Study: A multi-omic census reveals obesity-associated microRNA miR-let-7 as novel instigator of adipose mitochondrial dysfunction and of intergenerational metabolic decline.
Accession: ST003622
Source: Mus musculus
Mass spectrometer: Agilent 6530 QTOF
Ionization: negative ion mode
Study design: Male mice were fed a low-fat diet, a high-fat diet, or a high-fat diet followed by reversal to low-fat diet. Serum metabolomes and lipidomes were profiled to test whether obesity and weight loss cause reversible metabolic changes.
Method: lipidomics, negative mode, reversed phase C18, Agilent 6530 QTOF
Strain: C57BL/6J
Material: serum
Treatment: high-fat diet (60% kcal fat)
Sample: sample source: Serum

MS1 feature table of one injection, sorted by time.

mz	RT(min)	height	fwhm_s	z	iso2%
529.011	13.69	2.4e3	10	-	-
271.089	13.69	2.1e3	69	-	-
445.991	13.69	1.3e3	58	-	-
415.309	13.69	1.2e3	63	-	-
875.018	13.69	1.2e3	31	-	-
219.007	13.69	1.1e3	10	-	-
478.993	13.69	1.1e3	13	-	-
695.012	13.70	1.9e3	58	-	-
253.038	13.70	1.7e3	8	-	-
465.022	13.70	1.3e3	11	-	-
221.006	13.70	1.2e3	5	-	-
203.108	13.70	1.1e3	5	-	-
217.125	13.71	1.5e3	6	-	-
356.969	13.71	1.3e3	23	-	-
1094.987	13.71	1.2e3	14	-	-
793.011	13.71	1.2e3	31	-	-
775.012	13.72	1.7e3	10	-	-
341.110	13.72	1.5e3	7	-	-
181.071	13.72	1.4e3	11	-	-
692.002	13.73	1.6e3	20	-	-
101.044	13.73	1.1e3	7	-	-
456.029	13.73	1.2e3	22	-	-
827.025	13.73	1.1e3	9	-	-
159.080	13.74	2.8e3	4	-	-
282.254	13.74	1.5e3	26	-	-
370.012	13.74	1.2e3	8	-	-
657.023	13.74	1.1e3	8	-	-
949.017	13.75	1.2e3	4	-	-
189.089	13.75	1.1e3	2	-	-
404.997	13.75	1.1e3	9	-	-
289.020	13.76	1.3e3	5	-	-
170.014	13.76	1.3e3	2	-	-
422.991	13.76	1.1e3	7	-	-
385.176	13.76	1.1e3	14	-	-
629.018	13.77	1.4e3	4	-	-
142.119	13.77	1.4e3	4	-	-
146.972	13.77	1.3e3	5	-	-
422.998	13.77	1.2e3	7	-	-
447.020	13.78	3.3e3	7	-	-
663.047	13.78	1.8e3	3	-	-
793.018	13.78	1.3e3	9	-	-
620.028	13.78	1.2e3	23	-	-
174.006	13.78	1.2e3	16	-	-
775.004	13.78	1.9e3	5	-	-
745.028	13.78	1.4e3	3	-	-
203.106	13.78	1.3e3	24	-	-
303.005	13.79	1.2e3	20	-	-
146.976	13.79	1.1e3	8	-	-
212.102	13.80	1.2e3	9	-	-
299.146	13.80	1.2e3	6	-	-
285.037	13.80	1.1e3	6	-	-
656.884	13.80	1.1e3	6	-	-
359.186	13.81	1.2e3	6	-	-
352.215	13.82	1.7e3	15	-	-
581.395	13.82	1.3e3	104	-	-
527.995	13.82	1.3e3	65	-	-
308.003	13.83	2.3e3	106	-	-
225.028	13.83	2.3e3	13	-	-
341.113	13.83	1.7e3	8	-	-
465.021	13.83	1.1e3	10	-	-
468.306	13.83	1.1e3	24	-	-
531.010	13.83	1.4e3	6	-	-
594.982	13.83	1.3e3	17	-	-
169.064	13.84	1.2e3	5	-	-
241.099	13.85	1.6e3	13	-	-
800.022	13.85	1.4e3	31	-	-
384.180	13.85	1.4e3	24	-	-
446.982	13.86	3.1e3	3	-	-
447.032	13.86	2.8e3	3	-	-
240.101	13.86	2.8e3	66	-	-
311.169	13.86	1.6e3	15	-	-
142.122	13.86	1.4e3	3	-	-
239.004	13.86	1.3e3	19	-	-
994.970	13.86	1.1e3	33	-	-
101.005	13.87	2.1e3	5	-	-
179.064	13.87	1.2e3	20	-	-
909.025	13.87	1.1e3	4	-	-
308.001	13.87	2.0e3	7	-	-
520.909	13.87	1.7e3	6	-	-
1080.987	13.87	1.4e3	33	-	-
656.892	13.87	1.3e3	4	-	-
139.009	13.87	1.3e3	12	-	-
1021.002	13.88	1.3e3	49	-	-
400.145	13.88	1.1e3	5	-	-
447.016	13.89	3.0e3	2	-	-
382.013	13.89	2.5e3	4	-	-
520.969	13.89	2.1e3	11	-	-
301.008	13.89	1.6e3	29	-	-
422.995	13.89	1.1e3	8	-	-
827.018	13.89	1.1e3	4	-	-
633.229	13.90	2.2e3	6	-	-
695.014	13.90	1.7e3	23	-	-
221.003	13.90	1.1e3	3	-	-
611.006	13.92	2.8e3	58	-	-
531.020	13.92	1.4e3	4	-	-
1176.979	13.92	1.1e3	17	-	-
363.253	13.92	1.1e3	34	-	-
465.016	13.92	1.4e3	3	-	-
676.992	13.92	1.1e3	13	-	-
155.084	13.92	1.1e3	6	-	-
159.080	13.93	2.9e3	7	-	-
423.121	13.93	1.4e3	13	-	-
793.006	13.93	1.1e3	3	-	-
715.324	13.94	1.2e3	4	-	-
523.331	13.94	1.1e3	32	-	-
325.187	13.95	1.4e3	10	-	-
370.014	13.95	1.3e3	8	-	-
198.045	13.95	1.3e3	3	-	-
422.138	13.95	1.2e3	5	-	-
337.234	13.95	1.1e3	22	-	-
554.013	13.96	2.5e3	53	-	-
775.012	13.96	1.7e3	19	-	-
930.989	13.96	1.5e3	77	-	-
375.006	13.96	1.2e3	12	-	-
217.123	13.97	1.4e3	5	-	-
941.015	13.97	1.1e3	66	-	-
384.183	13.97	1.3e3	4	-	-
365.029	13.98	2.8e3	19	-	-
101.005	13.98	2.1e3	4	-	-
142.119	13.98	1.3e3	5	-	-
170.011	13.99	1.2e3	18	-	-
498.023	13.99	1.2e3	28	-	-
531.017	14.00	1.7e3	2	-	-
903.012	14.00	1.1e3	15	-	-
261.140	14.01	1.2e3	17	-	-
202.071	14.01	1.1e3	4	-	-
465.019	14.02	1.4e3	9	-	-
155.032	14.02	1.8e3	3	-	-
256.241	14.02	1.6e3	9	-	-
195.087	14.02	1.4e3	2	-	-
441.002	14.04	2.3e3	3	-	-
422.131	14.04	1.3e3	10	-	-
146.972	14.05	1.2e3	11	-	-
1029.023	14.06	1.4e3	41	-	-
169.066	14.06	1.3e3	11	-	-
303.008	14.06	1.3e3	2	-	-
401.131	14.06	1.2e3	25	-	-
101.044	14.06	1.1e3	4	-	-
363.990	14.07	1.2e3	15	-	-
478.995	14.07	1.1e3	23	-	-
529.032	14.08	2.2e3	4	-	-
457.001	14.08	1.6e3	16	-	-
227.205	14.09	1.6e3	23	-	-
949.010	14.09	1.4e3	13	-	-
212.103	14.09	1.3e3	11	-	-
198.047	14.09	1.1e3	5	-	-
225.026	14.10	2.2e3	4	-	-
520.911	14.10	1.6e3	14	-	-
353.209	14.10	1.2e3	5	-	-
159.080	14.11	2.9e3	3	-	-
370.015	14.11	1.5e3	8	-	-
325.183	14.11	1.4e3	4	-	-
383.016	14.11	1.1e3	13	-	-
233.033	14.12	1.5e3	36	-	-
958.977	14.12	1.1e3	5	-	-
777.020	14.13	1.5e3	56	-	-
181.073	14.14	1.4e3	11	-	-
422.136	14.14	1.3e3	5	-	-
139.011	14.14	1.2e3	3	-	-
1061.004	14.14	1.1e3	20	-	-
538.028	14.15	1.6e3	43	-	-
195.088	14.15	1.1e3	5	-	-
367.033	14.15	1.1e3	11	-	-
775.006	14.16	2.2e3	3	-	-
382.137	14.16	1.6e3	39	-	-
1079.012	14.16	1.4e3	70	-	-
203.103	14.16	1.4e3	20	-	-
1111.022	14.16	1.1e3	22	-	-
225.029	14.16	2.6e3	18	-	-
650.997	14.16	1.5e3	35	-	-
174.003	14.17	1.1e3	12	-	-
1176.990	14.17	1.1e3	26	-	-
1094.988	14.18	1.2e3	15	-	-
202.037	14.18	1.1e3	7	-	-
644.985	14.18	1.1e3	10	-	-
365.033	14.19	2.7e3	8	-	-
198.040	14.19	1.1e3	4	-	-
271.088	14.20	1.9e3	9	-	-
301.013	14.20	1.1e3	2	-	-
1038.030	14.20	1.1e3	21	-	-
195.083	14.20	1.1e3	3	-	-
486.992	14.21	1.4e3	50	-	-
303.004	14.21	1.2e3	10	-	-
102.936	14.21	1.2e3	30	-	-
449.024	14.21	1.6e3	43	-	-
253.039	14.22	2.0e3	4	-	-
642.994	14.22	1.5e3	5	-	-
170.010	14.23	1.4e3	13	-	-
286.189	14.23	1.3e3	9	-	-
909.028	14.23	1.1e3	7	-	-
423.117	14.24	1.3e3	4	-	-
233.030	14.24	1.2e3	5	-	-
538.025	14.24	1.1e3	4	-	-
256.241	14.25	1.5e3	6	-	-
875.009	14.25	1.1e3	4	-	-
311.169	14.26	1.5e3	14	-	-
179.065	14.26	1.4e3	27	-	-
547.020	14.26	1.3e3	55	-	-
308.003	14.26	2.3e3	24	-	-
1031.009	14.26	1.3e3	98	-	-
